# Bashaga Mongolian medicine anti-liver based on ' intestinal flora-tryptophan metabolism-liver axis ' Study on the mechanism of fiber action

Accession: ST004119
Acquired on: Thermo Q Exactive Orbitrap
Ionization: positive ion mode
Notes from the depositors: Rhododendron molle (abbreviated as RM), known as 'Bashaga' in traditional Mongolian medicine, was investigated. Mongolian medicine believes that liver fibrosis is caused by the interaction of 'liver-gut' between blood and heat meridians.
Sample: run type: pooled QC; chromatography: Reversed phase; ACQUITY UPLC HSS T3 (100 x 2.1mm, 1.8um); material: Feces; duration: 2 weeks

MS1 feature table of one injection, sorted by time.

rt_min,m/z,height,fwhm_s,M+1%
11.41,690.404,2.6e5,28,-
11.44,440.326,2.1e6,15,27
11.44,614.448,2.1e6,21,-
11.44,591.461,1.9e6,11,45
11.44,340.285,1.6e6,6,-
11.44,643.491,1.6e6,15,-
11.44,380.210,1.3e6,13,29
11.44,601.480,1.0e6,9,30
11.44,520.509,7.9e5,19,-
11.44,418.344,7.1e5,13,-
11.44,371.241,6.4e5,26,-
11.44,625.444,6.4e5,21,-
11.44,573.414,5.6e5,23,45
11.44,379.300,5.6e5,8,-
11.44,625.481,5.4e5,19,-
11.44,630.479,5.2e5,19,-
11.44,538.520,4.8e5,19,-
11.44,445.278,4.8e5,26,-
11.44,597.450,4.7e5,13,-
11.44,631.359,4.6e5,83,-
11.44,490.389,4.5e5,11,-
11.44,599.411,4.4e5,17,-
11.44,425.379,4.1e5,19,-
11.44,283.263,3.9e5,11,-
11.44,595.434,3.5e5,17,-
11.44,657.433,3.3e5,30,-
11.44,633.471,3.1e5,15,-
11.44,581.439,3.0e5,11,-
11.44,437.303,2.9e5,13,-
11.44,721.577,2.8e5,19,-
11.48,469.329,2.0e6,8,-
11.48,429.337,1.7e6,8,-
11.48,645.412,1.6e6,15,35
11.48,479.350,1.3e6,11,33
11.48,455.314,9.1e5,17,-
11.48,439.358,8.9e5,11,-
11.48,641.439,7.9e5,34,-
11.48,435.324,6.7e5,8,-
11.48,605.476,6.6e5,32,-
11.48,395.331,6.3e5,8,-
11.48,638.535,6.0e5,28,-
11.48,427.319,5.2e5,6,-
11.48,489.231,4.6e5,38,-
11.48,412.254,4.0e5,68,-
11.48,357.147,3.9e5,19,-
11.48,501.356,3.6e5,17,-
11.48,489.356,3.0e5,13,-
11.48,498.328,2.9e5,40,-
11.48,603.461,2.8e5,32,-
11.48,557.458,2.7e5,19,-
11.48,243.084,2.6e5,28,-
11.48,716.442,2.4e5,47,-
11.48,659.485,2.3e5,32,-
11.48,422.275,2.3e5,13,-
11.48,748.446,2.2e5,79,-
11.48,185.989,2.1e5,19,-
11.48,658.474,2.0e5,19,-
11.48,572.365,1.9e5,45,-
11.51,200.228,1.8e6,92,-
11.51,130.154,9.9e5,47,-
11.51,587.410,5.8e5,13,44
11.51,162.113,3.9e5,72,-
11.51,440.228,3.5e5,90,-
11.51,585.365,2.4e5,8,-
11.55,483.345,1.4e6,11,44
11.55,170.097,5.6e5,100,-
11.55,354.191,4.3e5,85,-
11.55,409.310,4.0e5,9,-
11.55,383.331,3.7e5,15,-
11.55,340.358,2.9e5,9,-
11.55,626.447,2.6e5,40,-
11.55,623.428,2.3e5,19,-
11.55,235.169,2.2e5,15,-
11.58,302.269,9.0e5,64,15
11.58,415.357,7.0e5,11,-
11.58,455.350,6.8e5,11,-
11.58,457.331,6.4e5,11,-
11.58,397.310,5.3e5,15,-
11.58,606.509,5.0e5,34,-
11.58,584.562,2.9e5,19,-
11.58,429.373,2.7e5,13,-
11.58,638.500,2.5e5,15,-
11.58,103.095,2.3e5,30,-
11.58,850.250,2.1e5,11,-
11.58,359.168,1.8e5,17,-
11.62,447.347,1.1e6,28,37
11.62,385.383,8.0e5,23,-
11.62,636.520,3.7e5,30,-
11.62,291.232,3.5e5,21,-
11.62,747.442,3.5e5,41,-
11.62,382.244,3.3e5,71,-
11.62,440.286,3.1e5,62,-
11.62,675.480,2.6e5,26,-
11.62,833.479,2.6e5,19,-
11.62,121.065,2.4e5,24,-
11.62,360.857,2.3e5,13,-
11.62,519.278,1.9e5,26,-
11.62,125.071,1.7e5,15,-
11.65,112.520,5.3e5,13,-
11.65,261.222,4.3e5,11,-
